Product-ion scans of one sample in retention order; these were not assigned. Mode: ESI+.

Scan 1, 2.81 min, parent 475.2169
| m/z | rel. int. |
|---|---|
| 70.011 | 14 |
| 104.007 | 4 |
| 171.044 | 38 |
| 183.118 | 8 |
| 219.055 | 21 |
| 229.131 | 100 |
| 230.133 | 14 |

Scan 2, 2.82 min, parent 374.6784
| m/z | rel. int. |
|---|---|
| 70.012 | 13 |
| 83.994 | 11 |
| 86.047 | 20 |
| 116.028 | 19 |
| 120.040 | 47 |
| 129.063 | 16 |
| 147.077 | 24 |
| 167.049 | 69 |
| 185.062 | 39 |
| 217.107 | 24 |
| 233.072 | 24 |
| 233.141 | 18 |
| 244.143 | 100 |
| 245.148 | 12 |

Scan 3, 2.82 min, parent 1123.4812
| m/z | rel. int. |
|---|---|
| 110.026 | 5 |
| 235.091 | 5 |
| 253.106 | 10 |
| 494.301 | 7 |
| 567.194 | 5 |
| 609.339 | 8 |
| 695.264 | 5 |
| 790.878 | 6 |
| 1073.993 | 30 |
| 1074.490 | 26 |
| 1074.987 | 13 |
| 1075.479 | 8 |
| 1114.982 | 6 |
| 1123.483 | 100 |

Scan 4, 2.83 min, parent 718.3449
| m/z | rel. int. |
|---|---|
| 110.028 | 10 |
| 116.028 | 6 |
| 197.101 | 6 |
| 229.129 | 9 |
| 244.105 | 13 |
| 245.055 | 6 |
| 245.107 | 7 |
| 341.168 | 100 |
| 342.170 | 25 |
| 458.158 | 6 |
| 488.245 | 18 |
| 586.201 | 6 |
| 660.815 | 6 |
| 718.346 | 25 |

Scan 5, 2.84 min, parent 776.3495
| m/z | rel. int. |
|---|---|
| 136.037 | 23 |
| 197.101 | 7 |
| 203.075 | 100 |
| 204.078 | 11 |
| 225.098 | 13 |
| 340.137 | 58 |
| 341.142 | 12 |
| 366.155 | 7 |
| 383.182 | 22 |
| 384.183 | 4 |
| 411.178 | 67 |
| 412.182 | 16 |
| 546.255 | 6 |
| 574.251 | 11 |

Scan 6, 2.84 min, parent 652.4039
| m/z | rel. int. |
|---|---|
| 70.011 | 5 |
| 147.040 | 11 |
| 169.100 | 16 |
| 185.134 | 6 |
| 197.100 | 13 |
| 213.133 | 13 |
| 229.131 | 9 |
| 244.106 | 100 |
| 245.110 | 11 |
| 280.098 | 5 |
| 310.197 | 15 |
| 337.090 | 12 |
| 361.162 | 5 |
| 440.244 | 12 |

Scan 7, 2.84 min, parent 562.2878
| m/z | rel. int. |
|---|---|
| 70.011 | 6 |
| 104.008 | 12 |
| 130.047 | 6 |
| 175.076 | 11 |
| 185.062 | 21 |
| 203.075 | 11 |
| 229.131 | 100 |
| 230.133 | 14 |
| 316.118 | 5 |
| 360.184 | 8 |

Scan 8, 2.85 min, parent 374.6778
| m/z | rel. int. |
|---|---|
| 70.011 | 23 |
| 86.047 | 36 |
| 116.027 | 45 |
| 120.040 | 96 |
| 129.062 | 22 |
| 130.047 | 17 |
| 147.076 | 22 |
| 167.048 | 65 |
| 185.063 | 29 |
| 215.113 | 16 |
| 217.109 | 16 |
| 233.071 | 18 |
| 233.141 | 41 |
| 244.144 | 100 |

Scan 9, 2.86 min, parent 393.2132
| m/z | rel. int. |
|---|---|
| 70.011 | 22 |
| 86.047 | 47 |
| 110.027 | 41 |
| 114.047 | 38 |
| 116.029 | 19 |
| 120.039 | 37 |
| 128.066 | 100 |
| 129.063 | 26 |
| 136.038 | 19 |
| 148.987 | 22 |
| 230.115 | 24 |
| 231.146 | 21 |
| 273.162 | 35 |
| 292.968 | 23 |

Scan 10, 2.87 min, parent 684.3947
| m/z | rel. int. |
|---|---|
| 86.047 | 9 |
| 133.023 | 4 |
| 185.134 | 5 |
| 213.061 | 7 |
| 215.113 | 18 |
| 230.090 | 100 |
| 231.092 | 12 |
| 243.111 | 92 |
| 244.114 | 11 |
| 329.168 | 8 |
| 356.206 | 47 |
| 357.209 | 11 |
| 427.284 | 5 |
| 455.279 | 11 |

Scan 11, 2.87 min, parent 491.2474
| m/z | rel. int. |
|---|---|
| 70.011 | 21 |
| 120.039 | 18 |
| 136.037 | 44 |
| 199.079 | 25 |
| 217.107 | 14 |
| 227.078 | 28 |
| 229.094 | 19 |
| 229.131 | 100 |
| 230.133 | 12 |
| 235.120 | 14 |
| 245.105 | 9 |
| 247.107 | 6 |
| 344.169 | 31 |
| 491.245 | 7 |

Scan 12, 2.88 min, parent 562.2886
| m/z | rel. int. |
|---|---|
| 70.011 | 6 |
| 104.007 | 11 |
| 130.046 | 6 |
| 175.076 | 12 |
| 185.062 | 16 |
| 203.076 | 13 |
| 229.131 | 100 |
| 230.133 | 13 |
| 316.118 | 4 |
| 360.183 | 7 |

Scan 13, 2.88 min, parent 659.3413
| m/z | rel. int. |
|---|---|
| 70.011 | 4 |
| 171.080 | 4 |
| 217.107 | 21 |
| 245.092 | 100 |
| 246.095 | 13 |
| 268.146 | 10 |
| 387.229 | 4 |
| 392.170 | 6 |
| 489.230 | 16 |
| 490.234 | 5 |
| 657.344 | 4 |

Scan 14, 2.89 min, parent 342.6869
| m/z | rel. int. |
|---|---|
| 70.011 | 46 |
| 84.030 | 22 |
| 86.047 | 100 |
| 110.028 | 66 |
| 129.062 | 28 |
| 163.042 | 22 |
| 183.120 | 36 |
| 185.135 | 53 |
| 213.062 | 36 |
| 215.113 | 69 |
| 229.130 | 66 |
| 243.111 | 81 |
| 244.143 | 30 |
| 319.083 | 31 |

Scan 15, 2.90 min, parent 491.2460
| m/z | rel. int. |
|---|---|
| 70.011 | 33 |
| 120.039 | 43 |
| 136.038 | 42 |
| 199.080 | 56 |
| 217.108 | 29 |
| 227.078 | 56 |
| 229.094 | 36 |
| 229.131 | 100 |
| 230.134 | 13 |
| 235.121 | 12 |
| 245.105 | 37 |
| 247.107 | 15 |
| 344.169 | 61 |
| 491.247 | 13 |

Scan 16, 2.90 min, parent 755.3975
| m/z | rel. int. |
|---|---|
| 184.078 | 12 |
| 212.077 | 69 |
| 213.080 | 10 |
| 226.093 | 7 |
| 229.130 | 100 |
| 230.134 | 13 |
| 316.135 | 10 |
| 343.184 | 9 |
| 413.195 | 7 |
| 423.215 | 7 |
| 440.243 | 87 |
| 441.247 | 22 |
| 527.244 | 9 |
| 755.398 | 9 |

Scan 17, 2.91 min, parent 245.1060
| m/z | rel. int. |
|---|---|
| 70.011 | 13 |
| 98.013 | 27 |
| 103.009 | 8 |
| 120.040 | 77 |
| 121.042 | 7 |
| 153.030 | 12 |
| 154.039 | 100 |
| 155.043 | 6 |
| 172.080 | 10 |
| 217.108 | 6 |
| 245.107 | 8 |

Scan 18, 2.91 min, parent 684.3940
| m/z | rel. int. |
|---|---|
| 70.012 | 6 |
| 86.047 | 9 |
| 133.021 | 6 |
| 185.135 | 5 |
| 213.061 | 6 |
| 215.113 | 13 |
| 230.089 | 100 |
| 231.092 | 7 |
| 243.111 | 87 |
| 244.114 | 13 |
| 329.167 | 7 |
| 356.206 | 46 |
| 357.209 | 9 |
| 455.279 | 10 |

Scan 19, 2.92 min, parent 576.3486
| m/z | rel. int. |
|---|---|
| 110.027 | 32 |
| 116.028 | 12 |
| 178.103 | 16 |
| 183.119 | 59 |
| 211.118 | 73 |
| 212.121 | 9 |
| 223.130 | 100 |
| 224.134 | 14 |
| 229.131 | 12 |
| 251.129 | 81 |
| 252.132 | 11 |
| 326.193 | 42 |
| 461.281 | 15 |
| 576.349 | 21 |

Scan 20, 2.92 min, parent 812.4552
| m/z | rel. int. |
|---|---|
| 214.129 | 20 |
| 230.090 | 56 |
| 242.128 | 42 |
| 243.111 | 21 |
| 329.168 | 21 |
| 354.154 | 25 |
| 371.181 | 100 |
| 467.246 | 21 |
| 470.254 | 21 |
| 484.272 | 82 |
| 485.275 | 23 |
| 583.345 | 77 |
| 584.348 | 27 |
| 812.457 | 22 |

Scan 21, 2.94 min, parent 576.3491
| m/z | rel. int. |
|---|---|
| 110.028 | 35 |
| 116.028 | 17 |
| 178.102 | 19 |
| 183.119 | 67 |
| 211.118 | 74 |
| 212.121 | 10 |
| 223.130 | 100 |
| 224.133 | 15 |
| 229.130 | 14 |
| 251.129 | 85 |
| 252.131 | 11 |
| 326.193 | 41 |
| 461.280 | 13 |
| 576.350 | 20 |

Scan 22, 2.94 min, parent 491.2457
| m/z | rel. int. |
|---|---|
| 70.011 | 34 |
| 120.039 | 61 |
| 136.038 | 41 |
| 199.079 | 56 |
| 213.098 | 26 |
| 217.108 | 21 |
| 227.077 | 53 |
| 229.094 | 32 |
| 229.131 | 100 |
| 235.120 | 16 |
| 245.106 | 32 |
| 247.104 | 16 |
| 344.168 | 57 |
| 491.248 | 17 |

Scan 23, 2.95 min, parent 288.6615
| m/z | rel. int. |
|---|---|
| 70.011 | 14 |
| 86.047 | 12 |
| 110.028 | 100 |
| 111.032 | 7 |
| 116.028 | 35 |
| 138.028 | 5 |
| 178.102 | 34 |
| 206.100 | 5 |
| 223.130 | 61 |
| 224.134 | 6 |
| 251.128 | 33 |

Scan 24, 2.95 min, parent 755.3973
| m/z | rel. int. |
|---|---|
| 70.010 | 11 |
| 86.047 | 13 |
| 184.077 | 20 |
| 212.077 | 81 |
| 213.080 | 9 |
| 226.094 | 9 |
| 229.132 | 100 |
| 230.134 | 16 |
| 244.110 | 18 |
| 316.133 | 12 |
| 343.182 | 20 |
| 440.243 | 93 |
| 441.242 | 23 |
| 527.240 | 9 |

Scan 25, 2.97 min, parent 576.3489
| m/z | rel. int. |
|---|---|
| 110.027 | 32 |
| 116.029 | 17 |
| 178.102 | 21 |
| 183.119 | 63 |
| 211.118 | 75 |
| 212.123 | 10 |
| 223.131 | 100 |
| 224.133 | 12 |
| 229.130 | 22 |
| 251.128 | 87 |
| 252.131 | 14 |
| 326.193 | 32 |
| 461.282 | 15 |
| 576.349 | 19 |

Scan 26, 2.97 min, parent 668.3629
| m/z | rel. int. |
|---|---|
| 167.049 | 6 |
| 184.077 | 10 |
| 195.046 | 4 |
| 201.095 | 9 |
| 212.077 | 47 |
| 213.081 | 6 |
| 229.131 | 100 |
| 230.133 | 10 |
| 309.130 | 9 |
| 326.158 | 6 |
| 343.183 | 6 |
| 423.213 | 6 |
| 440.243 | 35 |
| 441.245 | 7 |

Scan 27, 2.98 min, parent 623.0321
| m/z | rel. int. |
|---|---|
| 331.939 | 7 |
| 351.947 | 6 |
| 353.944 | 4 |
| 393.960 | 15 |
| 413.966 | 8 |
| 415.963 | 12 |
| 455.979 | 14 |
| 457.974 | 4 |
| 475.989 | 13 |
| 477.983 | 30 |
| 540.003 | 74 |
| 541.005 | 9 |
| 558.014 | 28 |
| 623.033 | 100 |

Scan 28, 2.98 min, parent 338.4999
| m/z | rel. int. |
|---|---|
| 70.011 | 22 |
| 84.031 | 27 |
| 101.904 | 24 |
| 110.028 | 92 |
| 120.040 | 49 |
| 129.064 | 27 |
| 147.077 | 45 |
| 179.933 | 62 |
| 197.947 | 100 |
| 215.959 | 85 |
| 217.109 | 22 |
| 244.143 | 82 |
| 257.957 | 16 |
| 266.143 | 20 |

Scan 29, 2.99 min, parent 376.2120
| m/z | rel. int. |
|---|---|
| 70.011 | 22 |
| 120.039 | 61 |
| 121.042 | 5 |
| 183.119 | 6 |
| 217.107 | 8 |
| 229.131 | 100 |
| 230.134 | 8 |

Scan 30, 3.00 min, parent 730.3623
| m/z | rel. int. |
|---|---|
| 70.011 | 10 |
| 129.062 | 7 |
| 147.077 | 9 |
| 217.108 | 23 |
| 226.131 | 13 |
| 244.143 | 100 |
| 245.106 | 6 |
| 245.147 | 12 |
| 340.118 | 25 |
| 358.124 | 5 |
| 459.200 | 5 |
| 488.282 | 14 |
| 489.286 | 5 |
| 730.362 | 90 |

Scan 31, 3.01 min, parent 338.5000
| m/z | rel. int. |
|---|---|
| 70.011 | 17 |
| 101.904 | 15 |
| 110.027 | 100 |
| 120.039 | 22 |
| 129.063 | 32 |
| 147.076 | 27 |
| 179.932 | 30 |
| 182.080 | 13 |
| 197.946 | 77 |
| 215.960 | 93 |
| 217.108 | 19 |
| 244.143 | 76 |
| 257.958 | 16 |
| 266.140 | 13 |

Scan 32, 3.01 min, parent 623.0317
| m/z | rel. int. |
|---|---|
| 229.131 | 6 |
| 289.927 | 5 |
| 331.938 | 6 |
| 351.945 | 6 |
| 393.959 | 14 |
| 413.968 | 13 |
| 415.964 | 10 |
| 455.979 | 13 |
| 475.988 | 17 |
| 477.984 | 31 |
| 540.002 | 79 |
| 541.004 | 11 |
| 558.013 | 27 |
| 623.032 | 100 |

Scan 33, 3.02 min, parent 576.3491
| m/z | rel. int. |
|---|---|
| 86.047 | 14 |
| 110.027 | 33 |
| 116.028 | 17 |
| 178.102 | 23 |
| 183.119 | 55 |
| 211.117 | 83 |
| 212.119 | 14 |
| 223.130 | 100 |
| 224.132 | 22 |
| 229.130 | 33 |
| 251.130 | 75 |
| 326.191 | 43 |
| 461.284 | 15 |
| 576.345 | 26 |

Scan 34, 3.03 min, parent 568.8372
| m/z | rel. int. |
|---|---|
| 70.011 | 7 |
| 129.063 | 5 |
| 133.022 | 7 |
| 213.061 | 12 |
| 226.094 | 17 |
| 230.090 | 100 |
| 231.093 | 11 |
| 339.189 | 12 |
| 468.239 | 23 |
| 469.243 | 4 |

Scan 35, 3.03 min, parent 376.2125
| m/z | rel. int. |
|---|---|
| 70.011 | 27 |
| 120.039 | 58 |
| 121.043 | 5 |
| 183.119 | 7 |
| 217.108 | 6 |
| 229.131 | 100 |
| 230.134 | 12 |
| 245.105 | 5 |

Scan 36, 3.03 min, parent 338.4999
| m/z | rel. int. |
|---|---|
| 70.011 | 25 |
| 84.031 | 22 |
| 101.905 | 15 |
| 110.028 | 96 |
| 120.038 | 16 |
| 129.063 | 31 |
| 130.047 | 14 |
| 147.077 | 38 |
| 179.933 | 52 |
| 197.946 | 81 |
| 215.959 | 100 |
| 217.108 | 20 |
| 226.131 | 14 |
| 244.144 | 59 |

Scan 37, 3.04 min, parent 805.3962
| m/z | rel. int. |
|---|---|
| 203.092 | 4 |
| 230.092 | 4 |
| 231.093 | 8 |
| 245.108 | 5 |
| 323.155 | 6 |
| 331.147 | 16 |
| 378.179 | 5 |
| 428.206 | 100 |
| 429.209 | 20 |
| 527.282 | 20 |
| 575.280 | 9 |
| 805.405 | 8 |

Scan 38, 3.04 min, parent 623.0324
| m/z | rel. int. |
|---|---|
| 331.940 | 7 |
| 351.947 | 7 |
| 353.941 | 4 |
| 393.960 | 14 |
| 395.960 | 5 |
| 413.966 | 12 |
| 415.962 | 12 |
| 455.981 | 14 |
| 475.988 | 16 |
| 477.984 | 32 |
| 540.003 | 78 |
| 541.006 | 10 |
| 558.013 | 30 |
| 623.033 | 100 |

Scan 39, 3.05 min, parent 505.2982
| m/z | rel. int. |
|---|---|
| 70.011 | 14 |
| 84.031 | 4 |
| 86.047 | 14 |
| 110.028 | 16 |
| 120.042 | 6 |
| 129.065 | 6 |
| 136.038 | 37 |
| 183.119 | 5 |
| 229.130 | 100 |
| 230.133 | 11 |
| 244.144 | 6 |
| 249.137 | 16 |

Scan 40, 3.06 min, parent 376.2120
| m/z | rel. int. |
|---|---|
| 70.011 | 27 |
| 120.039 | 67 |
| 121.042 | 6 |
| 183.119 | 10 |
| 217.108 | 10 |
| 229.130 | 100 |
| 230.133 | 9 |
| 292.967 | 5 |

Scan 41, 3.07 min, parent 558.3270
| m/z | rel. int. |
|---|---|
| 70.011 | 10 |
| 171.118 | 9 |
| 195.085 | 5 |
| 199.116 | 5 |
| 263.118 | 90 |
| 264.122 | 12 |
| 360.180 | 100 |
| 361.183 | 23 |

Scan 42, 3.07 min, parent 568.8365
| m/z | rel. int. |
|---|---|
| 70.011 | 6 |
| 86.047 | 7 |
| 129.063 | 9 |
| 133.022 | 5 |
| 200.114 | 7 |
| 213.061 | 9 |
| 226.094 | 21 |
| 229.129 | 11 |
| 230.090 | 100 |
| 231.092 | 12 |
| 243.113 | 6 |
| 339.189 | 10 |
| 468.240 | 17 |
| 469.242 | 5 |

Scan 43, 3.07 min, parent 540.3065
| m/z | rel. int. |
|---|---|
| 70.012 | 8 |
| 86.047 | 13 |
| 155.083 | 14 |
| 183.083 | 11 |
| 195.083 | 8 |
| 200.112 | 73 |
| 201.113 | 9 |
| 215.113 | 100 |
| 216.116 | 14 |
| 228.110 | 13 |
| 308.180 | 11 |
| 316.171 | 8 |
| 409.236 | 11 |
| 537.300 | 9 |

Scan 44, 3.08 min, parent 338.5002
| m/z | rel. int. |
|---|---|
| 70.012 | 28 |
| 84.031 | 22 |
| 101.905 | 17 |
| 110.027 | 80 |
| 120.039 | 17 |
| 129.063 | 18 |
| 130.046 | 21 |
| 147.076 | 21 |
| 179.933 | 41 |
| 197.947 | 100 |
| 215.960 | 73 |
| 217.108 | 19 |
| 244.144 | 80 |
| 257.957 | 16 |

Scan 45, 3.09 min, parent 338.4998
| m/z | rel. int. |
|---|---|
| 70.011 | 24 |
| 84.030 | 19 |
| 110.028 | 100 |
| 129.062 | 28 |
| 130.046 | 19 |
| 147.077 | 31 |
| 179.932 | 45 |
| 197.946 | 100 |
| 215.959 | 87 |
| 226.130 | 15 |
| 244.143 | 71 |
| 248.131 | 14 |
| 257.958 | 19 |
| 266.140 | 16 |

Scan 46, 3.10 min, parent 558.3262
| m/z | rel. int. |
|---|---|
| 70.011 | 11 |
| 126.015 | 5 |
| 171.116 | 8 |
| 195.084 | 8 |
| 199.116 | 5 |
| 200.113 | 4 |
| 263.119 | 89 |
| 264.121 | 16 |
| 360.180 | 100 |
| 361.183 | 22 |

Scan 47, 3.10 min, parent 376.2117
| m/z | rel. int. |
|---|---|
| 70.011 | 18 |
| 84.031 | 5 |
| 86.048 | 6 |
| 98.928 | 5 |
| 110.027 | 12 |
| 120.039 | 47 |
| 121.044 | 5 |
| 149.024 | 8 |
| 183.119 | 5 |
| 211.093 | 6 |
| 217.108 | 6 |
| 229.131 | 100 |
| 230.134 | 10 |
| 292.966 | 6 |

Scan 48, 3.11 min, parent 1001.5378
| m/z | rel. int. |
|---|---|
| 197.098 | 26 |
| 292.112 | 33 |
| 310.199 | 21 |
| 421.159 | 44 |
| 581.367 | 95 |
| 582.365 | 45 |
| 617.290 | 51 |
| 618.294 | 21 |
| 710.413 | 32 |
| 730.385 | 67 |
| 731.387 | 21 |
| 787.399 | 66 |
| 788.400 | 21 |
| 1001.536 | 100 |

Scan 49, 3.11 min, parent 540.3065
| m/z | rel. int. |
|---|---|
| 70.011 | 16 |
| 155.083 | 13 |
| 183.081 | 8 |
| 183.119 | 9 |
| 200.111 | 81 |
| 201.114 | 8 |
| 215.113 | 100 |
| 216.117 | 11 |
| 228.110 | 12 |
| 308.179 | 14 |
| 316.172 | 9 |
| 391.223 | 9 |
| 409.235 | 15 |
| 537.301 | 18 |

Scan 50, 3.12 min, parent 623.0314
| m/z | rel. int. |
|---|---|
| 217.108 | 15 |
| 229.130 | 12 |
| 245.105 | 13 |
| 331.939 | 8 |
| 383.219 | 12 |
| 393.960 | 18 |
| 413.967 | 11 |
| 415.964 | 12 |
| 455.981 | 14 |
| 475.986 | 18 |
| 477.983 | 35 |
| 540.002 | 85 |
| 558.012 | 27 |
| 623.031 | 100 |

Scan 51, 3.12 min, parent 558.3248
| m/z | rel. int. |
|---|---|
| 70.011 | 10 |
| 136.037 | 42 |
| 155.048 | 11 |
| 171.117 | 9 |
| 217.108 | 17 |
| 235.119 | 15 |
| 244.142 | 18 |
| 245.105 | 11 |
| 263.119 | 79 |
| 264.123 | 12 |
| 337.209 | 20 |
| 360.180 | 100 |
| 361.184 | 19 |
| 365.208 | 11 |

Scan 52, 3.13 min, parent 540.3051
| m/z | rel. int. |
|---|---|
| 70.012 | 25 |
| 86.046 | 16 |
| 116.030 | 10 |
| 183.083 | 13 |
| 200.112 | 73 |
| 201.117 | 11 |
| 211.118 | 11 |
| 215.113 | 100 |
| 216.119 | 9 |
| 228.111 | 13 |
| 308.181 | 15 |
| 316.168 | 8 |
| 409.234 | 12 |
| 537.299 | 9 |

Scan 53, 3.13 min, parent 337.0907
| m/z | rel. int. |
|---|---|
| 70.011 | 27 |
| 84.031 | 21 |
| 101.904 | 59 |
| 110.028 | 92 |
| 119.919 | 12 |
| 120.041 | 14 |
| 129.062 | 19 |
| 130.046 | 16 |
| 137.932 | 14 |
| 147.076 | 16 |
| 179.932 | 47 |
| 197.946 | 100 |
| 215.960 | 82 |
| 244.143 | 29 |

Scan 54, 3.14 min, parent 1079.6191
| m/z | rel. int. |
|---|---|
| 308.181 | 14 |
| 325.166 | 14 |
| 427.252 | 14 |
| 428.203 | 12 |
| 638.360 | 36 |
| 764.436 | 14 |
| 834.484 | 13 |
| 852.491 | 100 |
| 853.490 | 74 |
| 854.506 | 12 |
| 859.395 | 9 |
| 865.480 | 34 |
| 866.487 | 25 |
| 1079.616 | 52 |

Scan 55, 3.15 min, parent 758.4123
| m/z | rel. int. |
|---|---|
| 199.079 | 9 |
| 217.108 | 18 |
| 227.079 | 25 |
| 229.094 | 6 |
| 245.105 | 14 |
| 247.107 | 5 |
| 268.145 | 11 |
| 344.168 | 100 |
| 345.172 | 18 |
| 387.227 | 5 |
| 491.245 | 9 |
| 588.302 | 32 |
| 589.302 | 13 |
| 758.416 | 7 |

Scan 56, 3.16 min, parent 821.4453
| m/z | rel. int. |
|---|---|
| 155.046 | 14 |
| 169.101 | 43 |
| 215.113 | 95 |
| 216.115 | 13 |
| 272.141 | 46 |
| 338.121 | 44 |
| 367.222 | 14 |
| 385.234 | 33 |
| 409.199 | 57 |
| 437.195 | 100 |
| 438.200 | 23 |
| 550.285 | 38 |
| 581.363 | 22 |
| 607.308 | 30 |

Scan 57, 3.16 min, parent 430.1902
| m/z | rel. int. |
|---|---|
| 70.012 | 12 |
| 72.027 | 11 |
| 110.027 | 12 |
| 183.119 | 8 |
| 269.089 | 9 |
| 310.143 | 29 |
| 316.127 | 17 |
| 330.122 | 9 |
| 380.161 | 9 |
| 380.654 | 100 |
| 381.155 | 42 |
| 407.690 | 8 |
| 423.183 | 10 |
| 430.191 | 46 |

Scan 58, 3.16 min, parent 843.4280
| m/z | rel. int. |
|---|---|
| 86.048 | 2 |
| 155.046 | 2 |
| 169.099 | 2 |
| 187.075 | 2 |
| 215.111 | 3 |
| 229.132 | 3 |
| 344.166 | 2 |
| 428.205 | 2 |
| 588.299 | 1 |
| 603.346 | 4 |
| 604.351 | 2 |
| 744.356 | 4 |
| 745.344 | 2 |
| 843.428 | 100 |

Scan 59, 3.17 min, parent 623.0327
| m/z | rel. int. |
|---|---|
| 217.108 | 25 |
| 245.107 | 21 |
| 263.117 | 11 |
| 360.180 | 11 |
| 393.961 | 16 |
| 413.968 | 10 |
| 415.963 | 11 |
| 455.979 | 12 |
| 475.988 | 15 |
| 477.984 | 31 |
| 540.003 | 80 |
| 541.007 | 10 |
| 558.014 | 28 |
| 623.032 | 100 |

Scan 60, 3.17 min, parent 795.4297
| m/z | rel. int. |
|---|---|
| 86.046 | 16 |
| 197.099 | 13 |
| 215.112 | 14 |
| 229.133 | 13 |
| 230.089 | 100 |
| 231.094 | 12 |
| 329.171 | 10 |
| 354.154 | 36 |
| 439.248 | 36 |
| 440.250 | 11 |
| 467.244 | 54 |
| 468.244 | 16 |
| 566.316 | 18 |
| 567.325 | 11 |

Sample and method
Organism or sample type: Bacteroides thetaiotaomicron
Instrument: impact HD
Time: 48 h
Treatment: chemical mixture
Setting: anaerobic
Medium: diluted BHI
Extract: 50% methanol-water
Strain: VPI-5482
Dataset: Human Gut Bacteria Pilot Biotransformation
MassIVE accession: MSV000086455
